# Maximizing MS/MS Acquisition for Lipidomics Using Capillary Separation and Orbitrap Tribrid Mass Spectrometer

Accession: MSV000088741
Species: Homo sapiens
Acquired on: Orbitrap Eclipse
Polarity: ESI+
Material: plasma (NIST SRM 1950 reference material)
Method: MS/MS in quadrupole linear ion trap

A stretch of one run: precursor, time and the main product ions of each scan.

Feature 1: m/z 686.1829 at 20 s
73.074 (150)
149.093 (228)
221.151 (135)
222.046 (123)
223.102 (200)
225.126 (182)
227.078 (152)
239.077 (152)
240.941 (149)
285.168 (211)
341.020 (176)
355.006 (538)
355.912 (213)
356.994 (632)
358.962 (890)
360.000 (499)
360.964 (456)
361.350 (242)
429.011 (331)
429.330 (356)
430.099 (184)
430.992 (999)

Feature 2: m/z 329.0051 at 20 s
90.009 (50)
91.079 (999)
95.123 (93)
99.025 (560)
108.905 (85)
136.933 (66)
141.934 (48)
149.135 (689)
156.113 (83)
157.958 (52)
175.130 (61)
201.213 (64)
204.975 (90)
223.006 (154)
224.782 (62)
227.068 (64)
240.949 (124)
249.045 (67)
253.138 (77)
259.073 (113)
294.017 (50)
295.113 (83)

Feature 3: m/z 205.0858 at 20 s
54.948 (999)
86.007 (530)
87.021 (271)
88.115 (168)
92.973 (169)
100.082 (748)
124.064 (524)
124.941 (200)
135.041 (309)
135.907 (174)
136.848 (200)
142.914 (209)
147.988 (397)
148.963 (283)
149.899 (806)
160.034 (189)
164.118 (165)
168.018 (418)
174.086 (162)
178.138 (309)
188.031 (352)
191.140 (310)

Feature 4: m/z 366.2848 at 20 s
56.945 (955)
58.981 (676)
68.887 (97)
70.950 (149)
81.003 (100)
89.120 (144)
96.880 (97)
99.057 (117)
101.028 (999)
115.030 (225)
142.042 (142)
150.197 (183)
157.068 (509)
163.073 (202)
206.833 (101)
223.265 (95)
296.243 (103)
324.230 (183)
325.013 (145)
330.205 (219)
348.177 (180)
357.256 (154)

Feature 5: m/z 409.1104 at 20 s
83.098 (50)
97.079 (45)
123.031 (46)
136.834 (43)
210.984 (49)
220.992 (47)
228.978 (999)
271.023 (709)
272.784 (40)
273.118 (63)
294.992 (42)
349.103 (92)
359.097 (51)

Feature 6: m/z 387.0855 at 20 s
72.985 (283)
75.023 (93)
90.917 (267)
149.004 (345)
150.923 (111)
161.948 (123)
166.961 (218)
220.000 (98)
221.184 (363)
222.072 (104)
223.072 (280)
225.055 (501)
226.081 (435)
227.018 (999)
229.107 (156)
239.199 (285)
241.020 (483)
246.061 (149)
297.099 (237)
298.174 (106)
299.060 (205)
301.028 (279)

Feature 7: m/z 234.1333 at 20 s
57.000 (999)
101.057 (62)
123.065 (86)
175.019 (50)
179.089 (923)
217.119 (46)

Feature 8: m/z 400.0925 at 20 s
54.973 (194)
56.941 (600)
71.026 (457)
85.090 (223)
88.064 (371)
101.021 (336)
102.087 (174)
111.086 (373)
147.094 (181)
148.054 (183)
164.959 (259)
199.028 (999)
200.101 (512)
213.037 (361)
213.875 (399)
214.998 (515)
241.018 (332)
258.995 (969)
277.152 (368)
297.012 (206)
365.083 (171)
371.993 (211)

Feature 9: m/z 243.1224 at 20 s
56.936 (482)
68.982 (372)
81.092 (423)
85.081 (267)
94.888 (473)
105.125 (468)
109.078 (305)
113.101 (999)
116.990 (238)
118.938 (282)
121.036 (500)
123.011 (222)
134.966 (331)
145.094 (230)
159.030 (293)
173.068 (293)
187.192 (415)
197.075 (450)
200.851 (235)
201.237 (398)
215.096 (625)
225.117 (320)

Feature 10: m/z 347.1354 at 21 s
56.904 (222)
70.931 (54)
85.038 (43)
99.074 (104)
119.038 (43)
123.083 (53)
147.028 (999)
149.041 (165)
155.146 (40)
195.081 (40)
228.891 (382)
243.148 (42)
289.249 (44)
302.916 (41)
314.134 (62)
320.953 (68)
331.161 (52)

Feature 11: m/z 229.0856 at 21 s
54.930 (93)
68.962 (147)
83.060 (61)
88.012 (49)
100.057 (999)
105.085 (47)
108.087 (200)
114.100 (150)
115.154 (83)
151.062 (69)

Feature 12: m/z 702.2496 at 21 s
133.951 (202)
150.935 (363)
221.098 (362)
222.961 (180)
226.238 (269)
227.012 (928)
239.052 (999)
241.125 (203)
297.136 (334)
299.917 (232)
300.902 (342)
302.149 (246)
356.786 (226)
360.092 (231)
369.008 (356)
371.299 (214)
373.156 (343)
402.818 (181)
432.236 (205)
471.736 (196)
490.348 (185)
683.026 (156)

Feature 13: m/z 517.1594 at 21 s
90.912 (83)
166.938 (199)
221.132 (820)
225.103 (655)
226.942 (77)
238.903 (999)
285.017 (90)
294.930 (70)
313.948 (53)
345.062 (68)
355.128 (165)
358.824 (55)
373.203 (66)
387.107 (59)
419.340 (67)
448.653 (93)
450.125 (58)
466.833 (71)
470.778 (68)
488.689 (113)
489.746 (81)
498.879 (81)

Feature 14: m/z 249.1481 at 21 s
57.006 (476)
58.995 (343)
81.077 (85)
95.050 (218)
96.992 (163)
115.076 (102)
118.112 (570)
120.975 (94)
133.033 (175)
135.049 (94)
137.148 (127)
149.105 (89)
150.976 (103)
158.836 (93)
160.032 (199)
161.066 (809)
175.049 (156)
189.063 (183)
193.049 (999)
203.125 (154)
220.932 (95)
231.165 (219)

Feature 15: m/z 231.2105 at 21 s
54.920 (603)
68.978 (955)
80.983 (999)
93.093 (448)
95.002 (442)
109.066 (712)
119.038 (841)
120.985 (700)
137.107 (437)
143.163 (662)
145.065 (452)
146.971 (478)
156.968 (606)
161.015 (794)
170.973 (741)
172.139 (542)
173.089 (470)
175.004 (579)
185.209 (478)
189.119 (645)
203.035 (435)
213.006 (847)

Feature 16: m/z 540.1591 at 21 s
148.964 (237)
168.826 (166)
222.980 (175)
225.115 (314)
244.299 (219)
280.922 (201)
299.059 (162)
299.977 (391)
300.887 (999)
301.878 (206)
302.236 (159)
303.028 (167)
327.874 (209)
415.677 (158)
418.714 (223)
455.146 (155)
458.997 (140)
469.109 (163)
493.943 (159)
505.010 (203)
522.302 (228)
523.200 (144)

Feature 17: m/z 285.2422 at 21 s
54.948 (353)
56.939 (939)
62.967 (234)
69.086 (228)
71.001 (291)
81.032 (216)
83.006 (175)
85.029 (154)
88.088 (724)
88.997 (328)
99.070 (809)
109.042 (163)
124.981 (167)
142.029 (914)
143.117 (744)
144.039 (963)
159.961 (999)
161.063 (204)
201.049 (205)
216.152 (390)
221.040 (154)
268.979 (940)

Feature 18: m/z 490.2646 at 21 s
87.998 (102)
91.064 (131)
99.034 (999)
126.933 (105)
140.929 (106)
147.167 (108)
149.038 (93)
193.211 (144)
267.970 (101)
269.192 (92)
315.066 (94)
317.077 (120)
338.121 (91)
348.015 (105)
365.696 (127)
379.797 (106)
380.657 (136)
402.231 (307)
415.735 (150)
419.060 (353)
419.887 (119)
420.291 (213)

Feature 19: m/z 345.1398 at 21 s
70.981 (171)
85.070 (124)
90.946 (244)
99.087 (999)
100.939 (174)
108.101 (800)
109.148 (108)
129.956 (189)
174.070 (121)
193.073 (142)
199.056 (318)
199.818 (128)
212.950 (200)
216.164 (188)
221.932 (178)
223.112 (431)
228.941 (122)
281.058 (185)
317.866 (355)
318.284 (226)
328.179 (258)
329.118 (454)

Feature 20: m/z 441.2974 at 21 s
58.928 (205)
86.925 (81)
98.993 (999)
100.001 (313)
117.017 (163)
130.058 (91)
164.201 (112)
174.995 (68)
196.947 (53)
229.978 (54)
241.831 (89)
285.202 (117)
287.253 (66)
288.102 (66)
316.117 (63)
324.225 (84)
335.246 (62)
352.209 (72)
353.048 (376)
355.938 (61)
389.220 (197)
425.315 (68)

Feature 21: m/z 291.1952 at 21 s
56.982 (999)
58.971 (279)
70.992 (179)
81.064 (299)
99.138 (183)
107.069 (219)
111.085 (230)
119.088 (196)
121.022 (949)
123.126 (263)
135.057 (208)
137.100 (300)
139.077 (199)
157.107 (187)
175.041 (267)
179.088 (445)
193.140 (233)
197.200 (198)
203.163 (223)
235.111 (245)
245.166 (282)
273.157 (302)

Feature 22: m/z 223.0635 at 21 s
54.978 (999)
57.003 (49)
68.970 (41)
79.075 (99)
81.098 (351)
105.077 (363)
146.909 (67)

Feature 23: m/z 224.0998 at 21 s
56.954 (122)
58.965 (139)
72.914 (268)
74.014 (86)
74.984 (92)
87.084 (84)
91.022 (168)
92.128 (288)
92.997 (81)
105.094 (91)
124.156 (107)
125.152 (135)
140.158 (154)
141.871 (81)
148.950 (382)
149.937 (999)
153.896 (102)
164.075 (82)
168.063 (208)
177.964 (104)
196.153 (315)
209.919 (82)

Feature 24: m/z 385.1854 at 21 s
72.980 (231)
73.982 (116)
91.033 (198)
98.977 (89)
148.972 (202)
149.938 (71)
167.053 (174)
167.993 (96)
218.963 (117)
221.094 (317)
222.110 (353)
225.042 (856)
226.026 (999)
226.928 (130)
228.110 (69)
239.046 (335)
240.064 (410)
244.928 (248)
263.011 (86)
296.206 (252)
298.855 (86)
299.945 (326)

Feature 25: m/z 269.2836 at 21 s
57.024 (97)
68.991 (45)
83.100 (40)
99.082 (999)

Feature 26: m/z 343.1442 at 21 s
56.912 (100)
68.998 (107)
71.092 (103)
73.050 (406)
74.977 (146)
90.993 (365)
91.975 (154)
93.012 (116)
98.986 (91)
100.960 (139)
104.967 (401)
115.069 (86)
123.165 (65)
124.952 (87)
162.967 (999)
189.061 (75)
191.031 (76)
220.011 (503)
240.199 (92)
301.125 (64)
326.990 (246)
327.312 (92)

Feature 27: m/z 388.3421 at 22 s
56.989 (146)
71.031 (181)
72.961 (75)
100.979 (135)
111.050 (539)
129.044 (999)
147.040 (516)
224.128 (45)
225.002 (41)
226.052 (78)
226.962 (55)
228.226 (80)
240.072 (48)
240.959 (113)
355.229 (43)

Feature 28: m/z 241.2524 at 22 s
54.977 (609)
56.928 (915)
68.953 (999)
71.064 (347)
81.089 (213)
83.031 (592)
85.023 (308)
95.118 (483)
97.095 (523)
104.906 (353)
111.076 (400)
114.004 (228)
121.028 (355)
125.030 (309)
139.084 (235)
157.003 (270)
162.974 (219)
167.001 (212)
195.186 (202)
204.942 (199)
213.134 (291)
222.905 (328)

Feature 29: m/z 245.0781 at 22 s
54.992 (539)
56.031 (267)
56.999 (248)
68.882 (188)
83.044 (600)
84.028 (387)
98.976 (550)
101.102 (252)
109.072 (221)
133.081 (215)
143.052 (246)
144.944 (704)
159.038 (216)
160.889 (826)
163.088 (928)
171.059 (252)
189.092 (260)
204.038 (698)
215.009 (194)
217.079 (586)
219.189 (198)
222.057 (999)

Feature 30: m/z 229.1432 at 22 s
54.970 (486)
55.892 (197)
68.970 (311)
70.979 (173)
80.953 (163)
85.979 (194)
100.016 (639)
101.111 (553)
107.076 (181)
108.074 (314)
109.047 (999)
110.975 (237)
114.908 (463)
126.918 (197)
147.843 (204)
148.974 (237)
152.091 (262)
170.157 (197)
174.139 (289)
184.039 (404)
202.164 (329)
212.036 (465)

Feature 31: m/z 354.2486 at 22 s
56.981 (240)
59.035 (570)
70.071 (116)
72.972 (187)
81.110 (147)
86.996 (999)
101.088 (136)
103.137 (309)
111.117 (156)
115.017 (117)
132.885 (127)
175.907 (110)
195.103 (137)
209.182 (121)
221.029 (109)
227.078 (147)
237.220 (105)
264.833 (100)
277.134 (112)
308.056 (229)
336.182 (172)
337.277 (200)

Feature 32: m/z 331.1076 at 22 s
81.055 (48)
83.036 (42)
91.016 (118)
91.994 (61)
98.893 (999)
100.974 (61)
108.004 (267)
109.147 (51)
116.980 (44)
148.927 (74)
150.019 (40)
161.094 (57)
176.939 (47)
228.752 (60)
259.109 (58)
270.953 (87)
287.188 (46)
313.110 (48)

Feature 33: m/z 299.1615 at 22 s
55.015 (540)
57.001 (999)
69.032 (241)
71.061 (337)
81.044 (207)
82.986 (391)
95.131 (212)
97.115 (253)
99.012 (368)
100.973 (174)
109.071 (266)
111.074 (237)
121.135 (224)
122.998 (184)
182.894 (200)
198.935 (304)
228.930 (234)
253.108 (280)
271.004 (184)
281.046 (963)
283.013 (556)
284.907 (180)

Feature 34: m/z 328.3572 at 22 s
57.082 (87)
69.034 (42)
72.965 (67)
85.112 (72)
90.978 (139)
98.902 (48)
154.035 (49)
221.052 (816)
224.988 (357)
227.079 (59)
233.736 (59)
239.013 (999)

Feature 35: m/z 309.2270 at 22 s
57.000 (45)
72.976 (181)
85.059 (40)
90.973 (142)
221.064 (784)
224.962 (311)
227.077 (75)
239.047 (999)

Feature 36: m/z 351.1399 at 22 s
71.033 (60)
101.057 (999)
111.032 (55)
120.962 (91)
123.034 (80)
172.924 (64)
184.130 (76)
190.950 (118)
209.983 (119)
228.025 (323)
231.108 (53)
232.925 (66)
236.177 (85)
241.092 (64)
251.107 (54)
262.996 (54)
273.210 (55)
287.317 (73)
292.823 (71)
305.792 (58)
314.955 (62)
333.181 (115)

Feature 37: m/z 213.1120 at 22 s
56.974 (357)
58.071 (49)
66.928 (64)
69.034 (129)
69.994 (49)
71.926 (167)
76.985 (290)
83.913 (108)
85.051 (164)
95.019 (999)
97.132 (63)
98.007 (68)
101.945 (121)
105.003 (122)
112.016 (67)
128.058 (46)
140.071 (51)
140.980 (699)
142.082 (137)
154.083 (92)
158.036 (249)
186.049 (163)

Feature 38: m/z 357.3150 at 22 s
54.913 (98)
56.960 (55)
73.008 (656)
91.071 (570)
93.013 (113)
99.045 (106)
114.918 (139)
128.917 (71)
157.055 (67)
163.138 (86)
190.868 (80)
213.214 (144)
249.994 (56)
265.142 (79)
268.929 (67)
270.860 (85)
283.342 (403)
285.014 (290)
286.964 (999)
324.915 (61)
325.230 (59)
339.347 (136)

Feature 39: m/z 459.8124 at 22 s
72.976 (203)
149.023 (603)
150.066 (219)
167.041 (390)
168.091 (296)
220.979 (214)
222.073 (307)
224.928 (999)
225.994 (519)
227.876 (117)
239.016 (478)
240.013 (249)
296.037 (236)
298.894 (345)
299.923 (435)
300.350 (137)
370.223 (185)
370.893 (142)
421.487 (123)
431.786 (178)
439.824 (284)
442.046 (125)

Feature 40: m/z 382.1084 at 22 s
55.040 (172)
56.950 (327)
58.961 (999)
64.925 (284)
71.002 (333)
98.973 (157)
100.940 (504)
115.019 (330)
142.124 (350)
157.084 (206)
174.915 (192)
175.219 (386)
194.043 (238)
222.955 (283)
241.086 (436)
271.140 (296)
292.113 (175)
300.003 (217)
301.073 (159)
321.988 (224)
328.937 (218)
346.196 (232)

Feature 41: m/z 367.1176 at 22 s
56.909 (46)
58.904 (181)
68.970 (49)
71.066 (45)
101.020 (999)
223.870 (48)
227.167 (81)
243.114 (70)
244.286 (65)
245.051 (107)
317.826 (45)
323.679 (58)
350.075 (77)
351.184 (49)

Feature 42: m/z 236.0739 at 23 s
55.934 (136)
56.991 (471)
58.021 (120)
58.899 (41)
95.077 (382)
104.021 (91)
105.071 (94)
107.011 (61)
135.053 (105)
140.876 (494)
179.110 (91)
180.146 (523)
219.053 (999)

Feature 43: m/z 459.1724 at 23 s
72.942 (298)
91.023 (331)
148.977 (840)
150.027 (302)
167.026 (553)
168.033 (280)
221.030 (419)
222.050 (613)
225.061 (822)
226.022 (744)
227.014 (135)
227.969 (299)
239.109 (999)
240.103 (584)
281.202 (176)
295.013 (171)
295.734 (119)
296.161 (403)
299.026 (459)
300.012 (860)
313.923 (173)
370.343 (161)

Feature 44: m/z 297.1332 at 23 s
54.927 (655)
56.923 (132)
68.996 (140)
72.969 (249)
75.051 (84)
81.008 (380)
83.026 (97)
90.945 (290)
92.112 (51)
93.097 (124)
97.039 (100)
99.084 (56)
111.030 (55)
123.025 (64)
149.006 (66)
225.105 (545)
226.073 (234)
226.740 (106)
227.101 (999)
229.040 (220)
280.971 (218)
283.013 (264)

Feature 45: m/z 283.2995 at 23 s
54.940 (104)
88.121 (374)
142.025 (999)

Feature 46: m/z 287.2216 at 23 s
54.901 (209)
56.948 (129)
62.978 (98)
69.042 (281)
71.094 (60)
72.892 (88)
80.985 (106)
97.083 (66)
99.094 (999)
113.004 (80)
117.043 (161)
124.950 (56)
135.170 (54)
142.919 (53)
160.947 (77)
161.843 (128)
173.216 (55)
201.177 (83)
215.011 (60)
218.142 (52)
225.037 (52)
269.135 (132)

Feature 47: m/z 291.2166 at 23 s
56.916 (999)
59.043 (350)
71.070 (112)
81.047 (155)
94.967 (113)
99.074 (134)
107.059 (109)
114.899 (134)
121.002 (443)
123.158 (170)
129.024 (95)
132.881 (157)
135.039 (118)
145.049 (98)
146.923 (95)
179.108 (116)
196.904 (112)
199.123 (120)
203.118 (145)
217.266 (96)
218.794 (90)
245.040 (149)

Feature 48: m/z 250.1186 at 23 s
56.974 (317)
58.054 (246)
58.962 (577)
79.015 (230)
81.084 (742)
91.030 (159)
101.081 (999)
104.974 (167)
114.990 (258)
124.013 (282)
139.970 (183)
157.002 (152)
161.020 (397)
162.079 (193)
190.075 (215)
193.922 (236)
194.247 (251)
203.795 (207)
204.211 (344)
221.876 (266)
232.146 (770)
233.020 (282)

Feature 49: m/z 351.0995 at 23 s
58.974 (115)
101.082 (552)
123.165 (124)
142.949 (96)
154.821 (57)
164.209 (70)
171.157 (56)
181.092 (51)
182.904 (55)
183.904 (54)
191.187 (97)
193.182 (54)
200.059 (58)
203.126 (111)
228.102 (999)
230.834 (99)
246.001 (61)
267.075 (53)
289.111 (97)
295.247 (55)
305.230 (95)
333.863 (82)

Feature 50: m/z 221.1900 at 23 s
72.989 (999)
90.984 (934)
95.097 (150)
104.989 (53)
142.893 (45)
161.058 (40)
179.127 (41)

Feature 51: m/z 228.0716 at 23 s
55.018 (999)
55.902 (407)
56.956 (101)
59.939 (130)
70.960 (71)
72.978 (276)
73.973 (49)
81.087 (72)
83.002 (350)
88.070 (124)
95.090 (111)
109.077 (91)
200.071 (121)
209.997 (82)

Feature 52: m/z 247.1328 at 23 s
54.944 (169)
57.019 (189)
69.021 (163)
70.054 (148)
85.945 (132)
93.093 (233)
94.973 (148)
96.940 (185)
100.009 (353)
106.979 (128)
114.979 (176)
116.006 (145)
123.112 (175)
147.108 (260)
149.011 (272)
159.045 (221)
163.060 (177)
168.064 (172)
177.097 (206)
189.124 (233)
223.990 (999)
229.246 (570)

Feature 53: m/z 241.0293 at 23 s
68.992 (243)
81.087 (347)
83.953 (145)
85.051 (152)
86.039 (715)
87.953 (183)
95.027 (175)
97.045 (145)
105.089 (106)
114.000 (320)
121.142 (131)
123.078 (179)
126.080 (575)
158.002 (999)
159.851 (769)
167.142 (105)
169.829 (100)
175.983 (175)
200.119 (250)
214.120 (362)
216.040 (728)
230.198 (124)

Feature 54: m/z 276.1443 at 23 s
68.996 (41)
71.045 (140)
84.932 (47)
98.983 (999)
128.911 (75)
134.933 (203)
163.919 (71)
171.137 (117)
180.859 (110)
185.136 (93)
186.174 (52)
198.909 (150)
203.981 (287)
214.255 (50)
215.152 (152)
215.977 (63)
222.059 (290)
225.014 (76)
234.226 (201)
258.112 (62)

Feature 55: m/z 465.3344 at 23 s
88.867 (147)
91.018 (156)
118.868 (139)
135.020 (233)
167.044 (131)
178.951 (235)
222.959 (401)
224.876 (145)
225.186 (263)
290.869 (157)
311.349 (168)
324.753 (280)
355.180 (157)
359.129 (142)
360.824 (999)
363.062 (623)
368.366 (190)
386.253 (174)
393.071 (263)
398.032 (148)
433.050 (311)
434.037 (180)

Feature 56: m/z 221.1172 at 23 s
69.037 (48)
72.967 (999)
73.977 (450)
87.077 (92)
91.009 (954)
92.051 (502)
95.044 (67)
96.049 (80)
105.057 (47)
162.070 (63)
166.097 (75)
204.054 (413)

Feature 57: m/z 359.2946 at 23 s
81.026 (44)
99.124 (999)
100.034 (424)
269.104 (41)
270.109 (140)
341.087 (59)

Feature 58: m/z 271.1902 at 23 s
54.984 (331)
57.036 (347)
69.043 (458)
70.898 (198)
83.038 (243)
85.103 (164)
95.100 (405)
98.966 (323)
102.960 (179)
107.047 (231)
109.073 (387)
123.041 (173)
130.147 (510)
137.138 (233)
142.023 (999)
147.054 (278)
159.039 (188)
174.968 (236)
199.129 (165)
201.116 (175)
215.051 (235)
228.996 (796)

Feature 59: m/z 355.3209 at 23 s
56.940 (53)
72.987 (784)
90.970 (657)
268.882 (125)
285.057 (999)

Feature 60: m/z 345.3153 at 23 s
57.012 (98)
68.979 (91)
70.996 (68)
81.111 (87)
91.001 (92)
95.024 (63)
100.878 (56)
108.992 (128)
110.981 (131)
155.016 (132)
159.190 (103)
163.110 (90)
177.034 (70)
199.180 (59)
204.002 (268)
207.225 (66)
211.094 (57)
222.069 (999)
232.270 (56)
257.073 (53)
299.062 (60)
309.257 (65)

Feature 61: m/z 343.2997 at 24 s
54.906 (117)
56.950 (220)
68.991 (132)
70.999 (165)
72.979 (347)
74.905 (127)
82.919 (183)
84.969 (121)
91.030 (480)
99.028 (151)
101.066 (187)
104.957 (799)
109.149 (118)
110.976 (147)
148.946 (118)
163.023 (999)
201.928 (132)
202.256 (148)
220.042 (320)
229.234 (99)
325.313 (205)
326.858 (129)

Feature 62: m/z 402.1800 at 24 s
73.093 (125)
91.056 (140)
99.006 (999)
100.040 (343)
129.037 (94)
149.048 (207)
150.066 (96)
167.006 (135)
171.142 (256)
185.078 (90)
221.123 (222)
222.165 (416)
225.041 (569)
226.037 (658)
226.995 (93)
239.096 (350)
240.065 (573)
295.014 (174)
296.069 (629)
298.965 (116)
300.111 (322)
314.058 (223)

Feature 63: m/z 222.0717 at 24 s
56.927 (52)
73.035 (962)
74.071 (606)
86.969 (83)
91.095 (999)
92.038 (681)
94.994 (94)
96.070 (79)
99.983 (45)
143.994 (63)
147.933 (45)
162.115 (52)
165.903 (77)
180.003 (69)
204.022 (592)
206.975 (44)
